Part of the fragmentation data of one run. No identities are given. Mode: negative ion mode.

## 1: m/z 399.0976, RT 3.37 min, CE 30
191.057 100
135.043 29
179.035 26
129.019 26
176.009 26

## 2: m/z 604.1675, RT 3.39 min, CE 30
191.056 100
206.082 24
353.090 13

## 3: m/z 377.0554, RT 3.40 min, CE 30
135.045 100
241.004 97
179.033 71

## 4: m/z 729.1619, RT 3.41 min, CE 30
375.070 100
729.171 8
179.036 5

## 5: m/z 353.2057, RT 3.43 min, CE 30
191.056 100
135.045 11
173.045 7

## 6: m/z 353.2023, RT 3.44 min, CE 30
191.056 100
135.045 10
173.045 6
179.034 5

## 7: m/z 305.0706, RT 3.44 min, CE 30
152.504 100

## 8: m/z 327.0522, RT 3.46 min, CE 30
118.942 100
267.031 93

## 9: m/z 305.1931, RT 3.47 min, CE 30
225.114 100
147.081 34
135.081 31
165.091 11
207.101 10
179.107 5

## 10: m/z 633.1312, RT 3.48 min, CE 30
305.070 100
327.053 8

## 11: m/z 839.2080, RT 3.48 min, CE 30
305.070 100
305.178 5

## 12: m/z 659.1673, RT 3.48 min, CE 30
305.070 100
225.114 6

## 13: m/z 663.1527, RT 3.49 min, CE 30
595.168 100
305.072 73
475.127 36
355.083 32
385.095 32
385.132 12
345.045 12

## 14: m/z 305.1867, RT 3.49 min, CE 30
225.113 100
147.081 32
135.082 13
165.092 10
181.123 6

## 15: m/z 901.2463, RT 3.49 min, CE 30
305.070 100

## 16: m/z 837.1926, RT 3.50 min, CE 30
305.070 100

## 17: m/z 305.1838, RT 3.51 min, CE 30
225.113 100
147.081 35
135.081 17
165.092 8
181.123 6
109.066 4
151.113 4

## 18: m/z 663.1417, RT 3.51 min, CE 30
305.071 100
595.161 22
225.113 10
385.093 9
355.082 7

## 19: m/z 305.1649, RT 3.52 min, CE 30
225.113 100
147.081 28
135.081 19
165.091 9

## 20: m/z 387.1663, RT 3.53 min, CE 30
163.112 100
387.167 26

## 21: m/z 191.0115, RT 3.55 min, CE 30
109.028 100

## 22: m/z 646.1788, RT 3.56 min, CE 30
246.077 100
274.073 73
292.083 45
191.057 17
230.080 13
293.805 5

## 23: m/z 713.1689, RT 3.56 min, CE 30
191.056 100
353.086 65
192.060 40
179.036 17
193.058 11
407.010 9

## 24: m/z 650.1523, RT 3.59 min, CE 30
292.083 100
246.077 95
274.072 88
230.084 13
147.044 7

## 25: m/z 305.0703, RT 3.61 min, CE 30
225.113 100
147.081 36
135.079 19
305.070 13

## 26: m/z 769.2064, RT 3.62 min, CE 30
751.195 100
769.203 96
345.082 95
217.034 82
199.025 77
665.162 65
387.095 53
157.017 41
199.097 24
387.170 24
301.047 20

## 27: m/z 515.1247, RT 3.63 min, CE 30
161.024 100
173.045 45
191.055 39
179.035 34
135.045 20
471.154 13
133.031 12
281.046 9
137.026 8
162.093 7

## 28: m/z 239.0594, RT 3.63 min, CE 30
113.097 100
159.104 41

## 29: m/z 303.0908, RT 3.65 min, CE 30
100.762 100

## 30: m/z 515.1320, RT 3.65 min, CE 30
161.024 100
191.056 28
179.035 21
173.044 16
281.047 14
471.153 13
341.064 9
135.044 9
297.073 8
133.029 6

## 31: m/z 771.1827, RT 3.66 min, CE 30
239.060 100
339.052 9
531.116 7

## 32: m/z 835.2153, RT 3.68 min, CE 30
303.091 100

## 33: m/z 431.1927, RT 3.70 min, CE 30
153.091 100

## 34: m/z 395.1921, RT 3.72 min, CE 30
107.931 100

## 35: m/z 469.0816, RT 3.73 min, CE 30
193.051 100
178.028 41
173.045 39
133.050 38
134.037 36
149.060 17
275.022 7
307.106 5

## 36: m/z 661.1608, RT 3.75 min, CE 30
303.091 100
625.138 4

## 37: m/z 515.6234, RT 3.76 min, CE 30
173.045 100
179.034 90
191.056 64
180.038 46
174.049 28
135.045 27
192.060 26
354.092 20
161.023 18
353.087 17
155.035 12
136.048 11
336.079 7
162.027 7
335.079 7

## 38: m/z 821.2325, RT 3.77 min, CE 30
305.107 100
305.070 45
548.098 8
303.091 6
304.095 5
353.087 5
191.056 5
515.120 4

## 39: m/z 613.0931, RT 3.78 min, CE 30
353.088 100
191.056 34
515.120 27
179.035 20
135.045 8
173.047 5
241.004 5

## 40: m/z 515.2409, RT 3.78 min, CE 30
191.056 100
179.035 92
173.045 52
135.045 25
353.088 23
161.024 11
335.078 6
155.034 6

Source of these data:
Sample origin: Ipomoea batatas
MS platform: Shimadzu LCMS-9030
Study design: Leaf metabolite profiles of four sweet potato cultivars grown in a randomized block trial in South Africa were compared by untargeted LC-MS. The aim was to find biochemical differences between cultivars.
Run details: material: leaves; strain: Blesbok; method: reversed-phase C18, negative mode, Shimadzu LCMS-9030 qTOF; extract: 80% methanol; sample source: leaves Biological Replication
Title: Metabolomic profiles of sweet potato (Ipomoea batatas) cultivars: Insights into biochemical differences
